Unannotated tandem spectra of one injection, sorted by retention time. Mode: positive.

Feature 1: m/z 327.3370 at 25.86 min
- +++, over 33%: 127.095, 203.213, 215.220, 251.127, 291.216, 293.130
- ++, 8 to 33%: 116.940, 149.155, 150.173, 153.065, 163.175, 172.877, 177.224, 193.215, 199.144, 213.850, 221.188, 258.180, 295.048

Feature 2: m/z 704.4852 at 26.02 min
- +++, over 33%: 184.176
- +, up to 8%: 435.465, 591.679, 592.716, 629.703, 630.720, 644.644, 646.755, 668.637, 685.760, 686.737, 687.656

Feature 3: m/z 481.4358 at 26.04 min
- +++, over 33%: 425.411, 463.534
- ++, 8 to 33%: 421.433, 423.499, 424.446, 435.476, 445.522, 464.512
- +, up to 8%: 229.284, 251.275, 321.347, 335.388, 337.366, 340.390, 341.328, 359.428, 363.450, 367.445, 368.449, 379.403, 380.448, 383.455, 397.382, 403.335, 406.484, 407.485, 419.514, 420.516, 434.530, 437.526, 439.485, 446.460, 447.699, 448.546, 449.496

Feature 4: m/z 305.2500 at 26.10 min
- +++, over 33%: 135.103, 165.131, 175.210, 203.204, 287.349
- ++, 8 to 33%: 149.120, 151.143, 217.257, 288.054
- +, up to 8%: 125.035, 135.924, 147.120, 161.201, 165.799, 176.047, 179.210, 189.198, 249.036, 263.288

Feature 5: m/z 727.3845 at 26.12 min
- +++, over 33%: 146.982, 543.401, 544.404
- ++, 8 to 33%: 184.073, 369.182, 521.419, 613.269
- +, up to 8%: 95.085, 102.091, 109.101, 121.101, 123.117, 181.025, 467.256, 522.425, 557.207, 669.331

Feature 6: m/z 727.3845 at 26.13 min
- +++, over 33%: 667.636, 668.652, 669.581
- ++, 8 to 33%: 543.630
- +, up to 8%: 544.603, 628.857, 670.498, 708.800, 709.723

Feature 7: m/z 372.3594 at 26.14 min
- +++, over 33%: 316.306, 354.414, 355.350, 356.237
- ++, 8 to 33%: 260.250, 309.363, 314.379, 331.354
- +, up to 8%: 149.054, 172.214, 186.226, 204.161, 217.268, 218.211, 228.778, 232.269, 245.297, 255.233, 259.309, 269.303, 301.336, 315.332, 317.239, 321.274, 330.367

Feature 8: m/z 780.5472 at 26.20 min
- +++, over 33%: 721.790, 763.753
- ++, 8 to 33%: 487.463, 762.953
- +, up to 8%: 199.206, 431.424, 443.495, 475.454, 524.482, 531.614, 581.663, 597.754, 667.773, 668.768, 681.719, 706.962, 720.725, 761.984, 764.687

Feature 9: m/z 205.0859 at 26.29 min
- +++, over 33%: 135.132, 163.112, 187.191
- ++, 8 to 33%: 95.102, 121.110, 188.175
- +, up to 8%: 107.075, 164.008, 168.945

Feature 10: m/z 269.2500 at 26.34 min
- +++, over 33%: 134.955, 227.043
- ++, 8 to 33%: 94.016, 189.223, 214.253, 220.023, 223.239, 231.854, 239.956

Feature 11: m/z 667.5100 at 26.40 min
- +++, over 33%: 496.353, 543.401, 580.410, 667.519
- +, up to 8%: 146.982, 184.074, 376.263, 521.415, 524.346

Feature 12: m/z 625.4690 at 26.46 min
- +++, over 33%: 496.352, 580.410
- ++, 8 to 33%: 376.259, 440.291, 524.348
- +, up to 8%: 375.252, 412.295

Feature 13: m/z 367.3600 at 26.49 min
- +++, over 33%: 123.122, 311.355, 349.412
- ++, 8 to 33%: 307.354
- +, up to 8%: 153.158, 168.194, 177.206, 225.202, 293.345, 299.313, 312.352, 350.375

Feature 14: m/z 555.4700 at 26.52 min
- +++, over 33%: 537.618, 538.630, 546.641
- ++, 8 to 33%: 474.657, 492.567, 497.377, 498.586, 499.493, 510.324
- +, up to 8%: 299.334, 327.327, 369.361, 423.398, 439.402, 442.487, 443.507, 452.684, 454.520, 455.519, 461.562, 493.535, 507.821, 509.078, 511.468, 513.445, 519.367, 520.527, 523.638, 536.636, 539.518, 547.539

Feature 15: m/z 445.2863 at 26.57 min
- +++, over 33%: 389.224, 445.286
- +, up to 8%: 333.161

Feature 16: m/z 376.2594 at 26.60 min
- +++, over 33%: 357.396, 358.378
- ++, 8 to 33%: 293.329, 302.309, 320.383, 359.197
- +, up to 8%: 149.132, 191.190, 217.269, 263.282, 277.318

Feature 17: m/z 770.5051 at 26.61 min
- +++, over 33%: 376.259, 466.269, 567.353, 770.505
- ++, 8 to 33%: 293.186, 382.212, 383.196, 465.285, 483.296, 549.343, 668.437, 686.448
- +, up to 8%: 184.073, 275.175, 364.201, 365.186, 399.238, 409.223, 448.259, 467.253, 484.280, 585.363, 752.496

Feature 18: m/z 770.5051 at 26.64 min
- +++, over 33%: 376.421, 466.458, 567.573, 668.612
- ++, 8 to 33%: 465.485, 549.527
- +, up to 8%: 293.286, 377.082, 383.324, 467.191, 483.462, 585.607, 669.312, 752.581

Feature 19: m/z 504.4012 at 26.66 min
- +++, over 33%: 392.427, 476.581, 487.546
- ++, 8 to 33%: 361.369, 377.346, 378.389, 444.546, 459.503
- +, up to 8%: 138.148, 223.275, 251.220, 390.387, 393.066, 403.448, 443.522, 448.492, 458.723, 472.703, 477.215

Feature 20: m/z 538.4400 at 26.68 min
- +++, over 33%: 426.490, 520.640, 521.433
- ++, 8 to 33%: 475.572, 493.581, 505.355
- +, up to 8%: 281.191, 282.293, 283.223, 314.319, 427.352, 435.509, 464.654, 477.850, 478.701, 480.136, 480.781, 492.728, 503.740, 506.443, 519.814, 522.221

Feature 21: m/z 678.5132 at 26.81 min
- +++, over 33%: 678.514
- ++, 8 to 33%: 184.073, 566.389, 646.488
- +, up to 8%: 388.330, 418.329, 427.354, 461.348, 470.408, 474.392, 475.399, 500.408, 501.415, 517.410, 524.391, 534.363, 555.462, 556.469, 557.477, 573.472, 603.469, 615.520, 631.515, 663.491

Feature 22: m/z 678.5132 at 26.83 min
- +++, over 33%: 566.567, 646.682
- ++, 8 to 33%: 517.566, 557.663, 573.681, 631.698
- +, up to 8%: 184.157, 470.660, 474.535, 475.579, 502.561, 524.546, 534.495, 555.673, 567.474, 575.691, 586.658, 603.662, 615.758, 660.720, 661.686, 663.681

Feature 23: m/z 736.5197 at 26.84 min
- +++, over 33%: 171.183, 227.267, 719.606
- +, up to 8%: 431.496, 487.423, 718.044

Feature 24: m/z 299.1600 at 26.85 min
- +++, over 33%: 149.133, 243.223
- +, up to 8%: 244.022

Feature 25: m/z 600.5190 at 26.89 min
- +++, over 33%: 488.597
- ++, 8 to 33%: 376.426
- +, up to 8%: 334.341, 487.741, 528.752, 582.708, 583.685, 585.723

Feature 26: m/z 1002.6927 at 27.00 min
- +++, over 33%: 985.964
- ++, 8 to 33%: 985.311
- +, up to 8%: 675.610, 897.964, 941.983

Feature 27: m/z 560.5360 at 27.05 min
- +++, over 33%: 336.408, 447.535, 542.581, 543.583
- ++, 8 to 33%: 205.210, 449.443, 502.572, 504.554, 515.505, 524.598, 525.592
- +, up to 8%: 404.668, 415.675, 431.392, 475.488, 479.500, 486.546, 500.675, 501.526, 503.518, 514.531, 516.565, 532.601, 541.614, 544.513

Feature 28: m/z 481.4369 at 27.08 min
- +++, over 33%: 423.511, 463.529
- ++, 8 to 33%: 368.409, 369.457, 393.375, 425.479, 435.527, 445.536, 464.548
- +, up to 8%: 195.232, 231.237, 253.301, 261.292, 323.325, 359.350, 379.351, 422.664, 424.502, 436.479, 439.503, 449.533, 453.497

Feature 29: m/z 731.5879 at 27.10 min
- +++, over 33%: 533.404, 619.465, 731.590
- ++, 8 to 33%: 184.073, 465.342, 577.466, 645.528
- +, up to 8%: 98.096, 466.349, 490.350, 516.401, 532.396, 546.412, 563.402, 618.450, 658.535

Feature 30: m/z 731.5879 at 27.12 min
- +++, over 33%: 619.672
- ++, 8 to 33%: 533.569, 645.739
- +, up to 8%: 466.516, 577.675, 578.664, 602.568, 618.733

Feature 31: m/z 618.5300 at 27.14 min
- +++, over 33%: 506.560
- ++, 8 to 33%: 463.540
- +, up to 8%: 351.382, 390.394, 464.563, 507.468, 600.575

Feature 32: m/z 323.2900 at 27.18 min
- +++, over 33%: 111.109, 137.141, 151.185, 207.246, 221.251, 225.280, 247.248, 253.257, 267.326
- ++, 8 to 33%: 83.109, 127.061, 135.133, 141.102, 177.200, 211.267, 223.215

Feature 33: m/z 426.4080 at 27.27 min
- +++, over 33%: 370.399, 408.501, 409.482
- ++, 8 to 33%: 366.438, 368.367, 369.414
- +, up to 8%: 237.249, 239.271, 281.333, 307.256, 308.380, 321.370, 324.327, 328.320, 342.397, 353.430, 365.791, 367.350, 385.361, 396.410

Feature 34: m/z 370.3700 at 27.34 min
- +++, over 33%: 342.364
- ++, 8 to 33%: 340.357, 341.361, 352.357
- +, up to 8%: 109.101, 123.116, 135.117, 147.117, 161.133, 162.137, 274.260, 310.311

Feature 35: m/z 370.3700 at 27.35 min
- +++, over 33%: 135.076, 309.668, 329.254
- ++, 8 to 33%: 136.081, 161.206, 230.291, 233.217, 268.786, 295.287

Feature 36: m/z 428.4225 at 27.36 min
- +++, over 33%: 372.390
- ++, 8 to 33%: 319.118, 365.446, 383.433
- +, up to 8%: 125.167, 209.073, 270.293, 274.248, 288.316, 306.295, 308.696, 340.302, 341.224, 353.420, 354.418, 373.448, 382.467, 387.375, 392.678, 396.432, 399.486, 400.418

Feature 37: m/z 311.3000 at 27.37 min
- +++, over 33%: 127.079, 151.193, 167.198, 184.221, 191.239, 227.213, 241.285, 251.276, 253.321, 255.303, 294.352
- ++, 8 to 33%: 72.095, 185.141, 207.125, 269.322, 281.346

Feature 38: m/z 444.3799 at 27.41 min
- +++, over 33%: 388.385, 426.523, 427.463
- ++, 8 to 33%: 372.404, 399.467
- +, up to 8%: 199.257, 223.172, 268.207, 271.906, 275.339, 285.343, 290.255, 301.309, 318.393, 358.321, 380.950, 383.460, 385.419, 386.471, 387.319, 398.419, 408.503, 412.394, 428.148, 431.426

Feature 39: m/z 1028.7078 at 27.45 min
- +++, over 33%: 1011.984
- ++, 8 to 33%: 331.404, 337.399, 359.435, 1011.116
- +, up to 8%: 228.160, 287.249, 375.397, 399.468, 437.478, 459.418, 469.429, 485.592, 487.691, 503.578, 509.503, 531.650, 573.574, 575.648, 663.691, 785.864, 813.866, 829.559, 916.121, 916.942, 969.038, 993.951

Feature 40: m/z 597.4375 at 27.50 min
- +++, over 33%: 580.619
- ++, 8 to 33%: 539.746, 541.626, 579.681
- +, up to 8%: 369.453, 395.374, 435.455, 481.474, 503.389, 509.662, 516.547, 523.664, 534.601, 536.909, 537.741, 540.798, 551.639, 552.648, 561.742, 565.639, 572.760, 578.785, 581.520

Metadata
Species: Homo sapiens
Instrument: LTQ Orbitrap Velos
Preparation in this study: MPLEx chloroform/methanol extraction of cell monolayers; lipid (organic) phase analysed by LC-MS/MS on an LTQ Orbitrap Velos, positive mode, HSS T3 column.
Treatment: icMERS-CoV infection
Time: 24 h
Method: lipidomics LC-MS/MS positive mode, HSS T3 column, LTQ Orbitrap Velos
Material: primary human airway epithelial cells
Dataset: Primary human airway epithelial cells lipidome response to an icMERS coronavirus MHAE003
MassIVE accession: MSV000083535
